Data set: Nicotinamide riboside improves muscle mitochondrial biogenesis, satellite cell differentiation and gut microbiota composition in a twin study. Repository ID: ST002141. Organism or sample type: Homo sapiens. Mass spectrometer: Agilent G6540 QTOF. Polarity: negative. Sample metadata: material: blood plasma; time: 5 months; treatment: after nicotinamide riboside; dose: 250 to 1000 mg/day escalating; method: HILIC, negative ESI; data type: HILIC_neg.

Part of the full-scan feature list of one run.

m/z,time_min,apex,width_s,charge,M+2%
551.002,0.20,1.4e3,7,-,-
402.990,0.21,1.3e3,12,-,-
392.988,0.23,1.5e3,14,-,-
354.992,0.23,1.4e3,10,-,-
438.999,0.23,1.3e3,7,-,-
596.998,0.28,1.3e3,15,-,-
1269.247,0.40,2.0e3,2,-,-
1205.239,0.40,1.9e3,2,-,-
1333.264,0.40,1.6e3,2,-,-
1397.277,0.40,1.3e3,2,-,-
1597.329,0.41,1.5e4,3,1,14
1575.331,0.41,2.0e3,2,-,-
1141.227,0.41,1.7e3,2,-,-
1021.216,0.42,9.8e4,2,1,6
1085.229,0.42,8.2e4,2,1,6
1149.241,0.42,6.4e4,2,1,8
1213.253,0.42,5.4e4,2,1,-
1277.266,0.42,4.6e4,2,1,9
1341.277,0.42,3.6e4,2,1,12
1405.291,0.42,2.9e4,2,1,11
1469.304,0.42,2.3e4,2,1,13
1533.317,0.42,1.8e4,2,1,14
1191.253,0.42,5.3e3,2,1,-
1255.265,0.42,5.3e3,2,-,-
1153.216,0.42,4.6e3,2,-,-
1147.223,0.42,4.1e3,2,-,-
1049.242,0.42,4.1e3,2,-,-
1383.292,0.42,3.7e3,2,-,-
1319.279,0.42,3.6e3,2,-,-
1113.256,0.42,3.4e3,2,-,-
1211.239,0.42,2.7e3,2,-,-
1447.306,0.42,2.6e3,3,-,-
1511.317,0.42,2.3e3,2,-,-
1305.291,0.42,2.0e3,2,-,-
701.155,0.43,2.3e5,2,1,3
765.167,0.43,2.2e5,2,1,-
829.179,0.43,1.8e5,2,1,4
637.142,0.43,1.8e5,2,1,-
893.192,0.43,1.4e5,2,1,5
957.204,0.43,1.2e5,2,1,6
573.129,0.43,7.5e4,2,1,-
743.166,0.43,1.9e4,2,1,-
679.153,0.43,1.6e4,2,-,-
807.179,0.43,1.6e4,2,-,-
871.191,0.43,1.4e4,2,-,-
935.203,0.43,1.1e4,2,-,-
793.196,0.43,8.6e3,4,-,-
729.183,0.43,8.6e3,2,-,-
999.216,0.43,8.2e3,2,1,-
1063.229,0.43,7.8e3,2,1,-
891.175,0.43,7.4e3,2,-,-
827.162,0.43,7.3e3,2,-,-
665.171,0.43,7.2e3,2,-,-
763.151,0.43,6.7e3,2,-,-
921.220,0.43,6.7e3,2,-,-
857.207,0.43,6.4e3,2,-,-
955.187,0.43,6.1e3,2,-,-
1175.774,0.43,6.0e3,3,1,32
1127.240,0.43,5.7e3,2,-,-
699.139,0.43,5.5e3,2,-,-
1019.198,0.43,5.4e3,2,-,-
985.231,0.43,4.3e3,2,-,-
1083.213,0.43,4.3e3,2,-,-
406.995,0.43,1.8e3,31,-,-
518.992,0.43,1.4e3,4,-,-
615.140,0.44,1.4e4,2,-,-
509.117,0.44,1.1e4,2,-,-
551.127,0.44,9.2e3,2,-,-
487.114,0.44,2.7e3,2,-,-
767.004,0.44,1.8e3,2,-,-
420.997,0.44,1.7e3,22,-,-
476.991,0.44,1.7e3,26,-,-
595.000,0.44,1.6e3,4,-,-
645.003,0.44,1.4e3,26,-,-
404.995,0.44,1.4e3,11,-,-
322.995,0.44,1.3e3,19,-,-
583.256,0.45,6.7e4,2,1,-
226.995,0.45,2.7e3,6,-,-
340.999,0.45,2.4e3,7,-,-
436.995,0.45,2.0e3,6,-,-
416.998,0.45,1.9e3,9,-,-
511.000,0.45,1.9e3,10,-,-
367.000,0.45,1.8e3,6,-,-
318.992,0.45,1.8e3,5,-,-
432.996,0.45,1.8e3,28,-,-
508.994,0.45,1.8e3,13,-,-
304.991,0.45,1.7e3,4,-,-
546.998,0.45,1.7e3,10,-,-
352.992,0.45,1.7e3,10,-,-
438.999,0.45,1.6e3,10,-,-
520.996,0.45,1.6e3,14,-,-
499.002,0.45,1.6e3,4,-,-
512.998,0.45,1.6e3,10,-,-
582.999,0.45,1.6e3,34,-,-
600.999,0.45,1.6e3,17,-,-
506.996,0.45,1.6e3,22,-,-
180.990,0.45,1.6e3,9,-,-
543.001,0.45,1.6e3,8,-,-
722.998,0.45,1.5e3,13,-,-
585.001,0.45,1.5e3,10,-,-
424.993,0.45,1.5e3,11,-,-
302.993,0.45,1.5e3,9,-,-
571.000,0.45,1.5e3,15,-,-
316.995,0.45,1.4e3,15,-,-
553.002,0.45,1.4e3,26,-,-
362.997,0.45,1.4e3,8,-,-
212.997,0.45,1.3e3,5,-,-
478.994,0.45,1.3e3,31,-,-
593.478,0.46,1.5e4,2,-,-
308.998,0.46,3.6e3,6,-,-
276.993,0.46,3.6e3,6,-,-
162.983,0.46,3.4e3,7,-,-
384.996,0.46,2.5e3,9,-,-
473.004,0.46,2.3e3,5,-,-
450.996,0.46,2.2e3,10,-,-
390.998,0.46,2.2e3,17,-,-
259.001,0.46,2.1e3,8,-,-
144.992,0.46,2.1e3,6,-,-
383.002,0.46,2.0e3,6,-,-
400.995,0.46,2.0e3,6,-,-
300.994,0.46,2.0e3,9,-,-
498.998,0.46,1.9e3,17,-,-
306.998,0.46,1.9e3,9,-,-
455.000,0.46,1.8e3,10,-,-
350.999,0.46,1.8e3,4,-,-
627.004,0.46,1.8e3,10,-,-
336.993,0.46,1.7e3,10,-,-
651.001,0.46,1.7e3,24,-,-
597.002,0.46,1.7e3,9,-,-
567.000,0.46,1.7e3,55,-,-
431.001,0.46,1.7e3,6,-,-
550.999,0.46,1.7e3,25,-,-
372.995,0.46,1.7e3,13,-,-
230.988,0.46,1.6e3,6,-,-
562.999,0.46,1.6e3,19,-,-
414.998,0.46,1.6e3,8,-,-
250.992,0.46,1.6e3,12,-,-
555.001,0.46,1.6e3,39,-,-
334.996,0.46,1.6e3,10,-,-
291.001,0.46,1.6e3,7,-,-
468.994,0.46,1.6e3,21,-,-
587.004,0.46,1.6e3,24,-,-
344.990,0.46,1.6e3,5,-,-
488.996,0.46,1.5e3,33,-,-
412.996,0.46,1.5e3,6,-,-
342.991,0.46,1.5e3,8,-,-
524.999,0.46,1.5e3,24,-,-
462.999,0.46,1.5e3,7,-,-
608.996,0.46,1.5e3,10,-,-
286.993,0.46,1.5e3,5,-,-
624.999,0.46,1.5e3,14,-,-
502.997,0.46,1.5e3,10,-,-
402.994,0.46,1.5e3,12,-,-
633.003,0.46,1.4e3,8,-,-
616.998,0.46,1.4e3,21,-,-
641.002,0.46,1.4e3,13,-,-
392.994,0.46,1.4e3,23,-,-
242.992,0.46,1.4e3,4,-,-
845.001,0.46,1.4e3,9,-,-
602.999,0.46,1.3e3,32,-,-
620.999,0.46,1.3e3,31,-,-
292.991,0.46,1.3e3,15,-,-
657.002,0.46,1.3e3,13,-,-
378.997,0.46,1.3e3,32,-,-
354.993,0.47,1.9e3,10,-,-
284.998,0.47,1.9e3,6,-,-
444.998,0.47,1.9e3,10,-,-
368.992,0.47,1.8e3,28,-,-
593.004,0.47,1.8e3,9,-,-
805.006,0.47,1.8e3,7,-,-
470.995,0.47,1.7e3,11,-,-
605.006,0.47,1.6e3,10,-,-
719.005,0.47,1.6e3,12,-,-
428.994,0.47,1.5e3,26,-,-
795.003,0.47,1.5e3,9,-,-
659.001,0.47,1.5e3,15,-,-
669.010,0.47,1.5e3,6,-,-
544.998,0.47,1.5e3,29,-,-
561.002,0.47,1.5e3,15,-,-
663.003,0.47,1.5e3,23,-,-
320.997,0.47,1.5e3,14,-,-
635.004,0.47,1.4e3,13,-,-
675.005,0.47,1.4e3,18,-,-
765.006,0.47,1.4e3,7,-,-
647.002,0.47,1.4e3,18,-,-
519.002,0.47,1.4e3,3,-,-
671.002,0.47,1.4e3,18,-,-
649.001,0.47,1.4e3,38,-,-
526.997,0.47,1.4e3,9,-,-
370.996,0.47,1.4e3,29,-,-
446.998,0.47,1.4e3,12,-,-
293.176,0.48,2.1e3,4,-,-
522.998,0.48,2.0e3,10,-,-
466.999,0.48,1.8e3,14,-,-
448.999,0.48,1.7e3,25,-,-
458.991,0.48,1.7e3,23,-,-
350.992,0.48,1.7e3,26,-,-
681.001,0.48,1.7e3,14,-,-
410.995,0.48,1.5e3,26,-,-
639.002,0.48,1.4e3,25,-,-
